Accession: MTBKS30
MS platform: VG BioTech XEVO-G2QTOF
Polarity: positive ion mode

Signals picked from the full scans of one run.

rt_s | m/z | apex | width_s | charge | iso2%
345 | 444.322 | 3.5e2 | 11 | - | -
345 | 207.066 | 2.7e2 | 10 | - | -
345 | 440.291 | 1.4e2 | 10 | - | -
346 | 1352.633 | 3.9e2 | 10 | - | -
346 | 1088.524 | 2.5e2 | 8 | - | -
346 | 631.293 | 1.4e2 | 8 | - | -
349 | 513.197 | 6.6e2 | 10 | - | -
349 | 735.322 | 3.3e2 | 11 | - | -
349 | 471.281 | 3.3e2 | 10 | - | -
349 | 397.220 | 2.0e2 | 7 | - | -
351 | 265.160 | 5.7e2 | 15 | - | -
351 | 612.287 | 5.6e2 | 10 | - | -
351 | 1055.522 | 3.7e2 | 11 | - | -
351 | 707.342 | 3.2e2 | 6 | - | -
351 | 991.527 | 2.9e2 | 11 | - | -
351 | 1010.558 | 1.8e2 | 9 | - | -
351 | 1057.492 | 1.2e2 | 14 | - | -
352 | 736.318 | 4.5e2 | 6 | - | -
352 | 937.523 | 3.5e2 | 9 | - | -
352 | 623.203 | 2.8e2 | 12 | - | -
352 | 624.198 | 2.4e2 | 9 | - | -
354 | 431.214 | 2.7e2 | 9 | - | -
357 | 217.191 | 1.2e2 | 10 | - | -
358 | 535.297 | 2.5e2 | 4 | - | -
358 | 365.135 | 1.9e2 | 12 | - | -
358 | 583.225 | 1.6e2 | 6 | - | -
358 | 608.297 | 3.6e2 | 5 | - | -
358 | 604.357 | 2.4e2 | 2 | - | -
358 | 533.228 | 1.3e2 | 6 | - | -
358 | 689.364 | 1.1e2 | 6 | - | -
359 | 574.289 | 2.6e2 | 9 | - | -
359 | 733.376 | 2.3e2 | 10 | - | -
359 | 451.267 | 2.3e2 | 6 | - | -
359 | 483.312 | 1.8e2 | 8 | - | -
359 | 186.956 | 1.5e2 | 3 | - | -
359 | 459.318 | 6.1e2 | 4 | 1 | -
359 | 259.205 | 4.6e2 | 7 | - | -
359 | 423.253 | 4.2e2 | 6 | - | -
359 | 442.311 | 4.2e2 | 5 | - | -
359 | 455.281 | 2.1e2 | 7 | - | -
359 | 191.143 | 1.6e2 | 8 | - | -
359 | 427.321 | 1.4e2 | 4 | - | -
360 | 439.288 | 3.4e2 | 8 | - | -
360 | 178.056 | 1.3e2 | 3 | - | -
360 | 459.303 | 4.3e2 | 5 | - | -
360 | 442.297 | 2.8e2 | 14 | - | -
360 | 569.247 | 1.9e2 | 4 | - | -
361 | 691.369 | 5.9e2 | 6 | 1 | -
361 | 707.370 | 5.8e2 | 3 | - | -
361 | 443.321 | 4.6e2 | 4 | - | -
361 | 424.296 | 4.1e2 | 7 | - | -
361 | 708.357 | 1.9e2 | 3 | - | -
361 | 514.291 | 1.9e2 | 5 | - | -
361 | 552.240 | 1.6e2 | 6 | - | -
361 | 325.119 | 1.3e2 | 7 | - | -
361 | 673.364 | 4.1e2 | 4 | - | -
361 | 537.250 | 2.9e2 | 7 | - | -
361 | 611.173 | 2.0e2 | 5 | - | -
361 | 543.280 | 1.9e2 | 5 | - | -
362 | 449.243 | 4.9e2 | 4 | - | -
362 | 535.286 | 2.7e2 | 6 | - | -
362 | 467.229 | 2.1e2 | 4 | - | -
362 | 538.245 | 1.5e2 | 6 | - | -
362 | 534.227 | 1.5e2 | 4 | - | -
362 | 467.241 | 4.3e2 | 3 | - | -
363 | 211.133 | 4.6e2 | 4 | - | -
363 | 749.366 | 3.8e2 | 5 | - | -
363 | 546.306 | 3.7e2 | 6 | - | -
363 | 303.232 | 3.5e2 | 5 | - | -
363 | 450.240 | 1.8e2 | 3 | - | -
364 | 750.383 | 5.0e2 | 4 | - | -
364 | 558.293 | 3.0e2 | 4 | - | -
364 | 393.317 | 1.8e2 | 4 | - | -
364 | 90.506 | 1.6e2 | 7 | - | -
365 | 339.111 | 2.7e2 | 3 | - | -
366 | 560.318 | 2.5e2 | 3 | - | -
366 | 1082.600 | 2.2e2 | 8 | - | -
366 | 451.252 | 2.0e2 | 3 | - | -
366 | 558.281 | 2.0e2 | 6 | - | -
366 | 1082.456 | 1.7e2 | 5 | - | -
366 | 207.068 | 1.3e2 | 5 | - | -
366 | 533.220 | 3.1e2 | 6 | - | -
366 | 1082.742 | 2.9e2 | 4 | - | -
366 | 305.253 | 2.8e2 | 3 | - | -
366 | 365.142 | 2.7e2 | 4 | - | -
366 | 551.236 | 2.4e2 | 6 | - | -
366 | 593.224 | 2.0e2 | 2 | - | -
366 | 429.336 | 1.9e2 | 5 | - | -
366 | 576.306 | 1.8e2 | 6 | - | -
366 | 143.072 | 1.2e2 | 2 | - | -
366 | 161.132 | 1.2e2 | 5 | - | -
366 | 159.117 | 1.2e2 | 5 | - | -
366 | 201.164 | 2.9e2 | 11 | - | -
366 | 111.521 | 1.9e2 | 5 | - | -
366 | 536.294 | 1.4e2 | 2 | - | -
366 | 604.355 | 1.4e2 | 3 | - | -
366 | 568.222 | 1.4e2 | 6 | - | -
366 | 411.325 | 1.4e2 | 5 | - | -
366 | 425.160 | 1.3e2 | 1 | - | -
366 | 167.069 | 1.3e2 | 2 | - | -
367 | 149.133 | 2.6e2 | 4 | - | -
367 | 142.123 | 2.4e2 | 8 | - | -
367 | 690.372 | 2.3e2 | 3 | - | -
367 | 638.242 | 1.6e2 | 2 | - | -
367 | 765.407 | 1.2e2 | 2 | - | -
367 | 158.961 | 5.8e2 | 10 | - | -
367 | 305.248 | 3.2e2 | 2 | - | -
367 | 701.329 | 2.7e2 | 2 | - | -
367 | 571.324 | 1.9e2 | 2 | - | -
367 | 622.373 | 1.8e2 | 2 | - | -
367 | 405.271 | 1.5e2 | 6 | - | -
367 | 207.137 | 1.4e2 | 6 | - | -
367 | 303.238 | 1.4e2 | 2 | - | -
367 | 231.053 | 3.4e2 | 1 | - | -
367 | 532.319 | 2.9e2 | 2 | - | -
367 | 525.266 | 2.9e2 | 2 | - | -
367 | 255.209 | 2.0e2 | 1 | - | -
367 | 265.157 | 1.5e2 | 2 | - | -
367 | 583.229 | 1.5e2 | 4 | - | -
367 | 112.018 | 4.4e2 | 2 | - | -
367 | 605.366 | 2.3e2 | 2 | - | -
367 | 737.328 | 2.1e2 | 2 | - | -
367 | 530.313 | 1.9e2 | 2 | - | -
367 | 565.208 | 1.6e2 | 2 | - | -
367 | 585.246 | 1.1e2 | 2 | - | -
367 | 535.293 | 3.4e2 | 5 | - | -
367 | 453.263 | 3.2e2 | 5 | - | -
367 | 525.238 | 2.1e2 | 2 | - | -
367 | 525.284 | 1.8e2 | 2 | - | -
367 | 273.225 | 1.5e2 | 2 | - | -
367 | 503.245 | 1.3e2 | 3 | - | -
368 | 269.227 | 6.3e2 | 10 | - | -
368 | 639.250 | 4.6e2 | 2 | - | -
368 | 532.338 | 2.9e2 | 1 | - | -
368 | 536.234 | 2.1e2 | 2 | - | -
368 | 170.093 | 2.0e2 | 3 | - | -
368 | 271.239 | 2.0e2 | 1 | - | -
368 | 593.213 | 1.9e2 | 2 | - | -
368 | 707.352 | 1.3e2 | 1 | - | -
368 | 283.168 | 5.8e2 | 3 | - | -
368 | 553.239 | 3.9e2 | 2 | - | -
368 | 638.253 | 2.4e2 | 3 | - | -
368 | 455.279 | 2.2e2 | 5 | - | -
368 | 130.966 | 2.0e2 | 7 | - | -
368 | 439.288 | 1.9e2 | 3 | - | -
368 | 145.047 | 1.3e2 | 3 | - | -
368 | 525.272 | 3.5e2 | 1 | - | -
368 | 127.038 | 3.1e2 | 9 | - | -
368 | 224.161 | 2.2e2 | 2 | - | -
368 | 605.376 | 1.9e2 | 1 | - | -
368 | 305.245 | 1.8e2 | 2 | - | -
368 | 393.308 | 1.8e2 | 2 | - | -
368 | 147.116 | 1.5e2 | 9 | - | -
368 | 186.955 | 1.5e2 | 3 | - | -
368 | 469.258 | 6.0e2 | 4 | - | -
368 | 701.319 | 3.3e2 | 1 | 1 | -
368 | 520.282 | 2.8e2 | 1 | - | -
368 | 504.295 | 2.7e2 | 2 | - | -
368 | 533.328 | 2.5e2 | 3 | - | -
368 | 203.177 | 2.5e2 | 6 | - | -
368 | 128.950 | 2.2e2 | 2 | - | -
368 | 184.985 | 2.1e2 | 3 | - | -
368 | 395.335 | 1.6e2 | 3 | - | -
368 | 339.303 | 1.6e2 | 2 | - | -
368 | 616.363 | 1.5e2 | 2 | - | -
368 | 325.119 | 1.3e2 | 4 | - | -
368 | 203.180 | 3.4e2 | 2 | - | -
368 | 485.263 | 3.1e2 | 2 | - | -
368 | 525.227 | 2.9e2 | 2 | - | -
368 | 621.373 | 2.1e2 | 3 | - | -
368 | 767.385 | 2.1e2 | 2 | - | -
368 | 169.976 | 1.9e2 | 5 | - | -
368 | 616.371 | 1.9e2 | 2 | - | -
368 | 169.121 | 1.8e2 | 3 | - | -
368 | 193.158 | 1.8e2 | 2 | - | -
368 | 289.250 | 1.5e2 | 4 | - | -
368 | 531.205 | 1.2e2 | 4 | - | -
368 | 671.338 | 1.2e2 | 4 | - | -
368 | 151.110 | 1.2e2 | 1 | - | -
368 | 159.117 | 1.2e2 | 2 | - | -
369 | 469.251 | 4.3e2 | 5 | - | -
369 | 609.266 | 2.1e2 | 4 | - | -
369 | 142.125 | 1.6e2 | 3 | - | -
369 | 123.117 | 1.3e2 | 8 | - | -
369 | 553.246 | 2.6e2 | 2 | - | -
369 | 442.291 | 2.2e2 | 2 | - | -
369 | 639.274 | 1.8e2 | 2 | - | -
369 | 467.253 | 1.6e2 | 3 | - | -
369 | 109.100 | 1.2e2 | 11 | - | -
369 | 451.247 | 4.1e2 | 2 | - | -
369 | 255.194 | 2.6e2 | 4 | - | -
369 | 543.266 | 1.8e2 | 2 | - | -
369 | 433.227 | 1.8e2 | 3 | - | -
369 | 571.301 | 1.4e2 | 2 | - | -
369 | 442.304 | 6.4e2 | 3 | - | -
369 | 805.338 | 2.2e2 | 2 | - | -
369 | 548.323 | 1.9e2 | 9 | - | -
370 | 424.294 | 3.0e2 | 9 | - | -
370 | 690.367 | 2.4e2 | 10 | - | -
370 | 583.227 | 2.2e2 | 2 | - | -
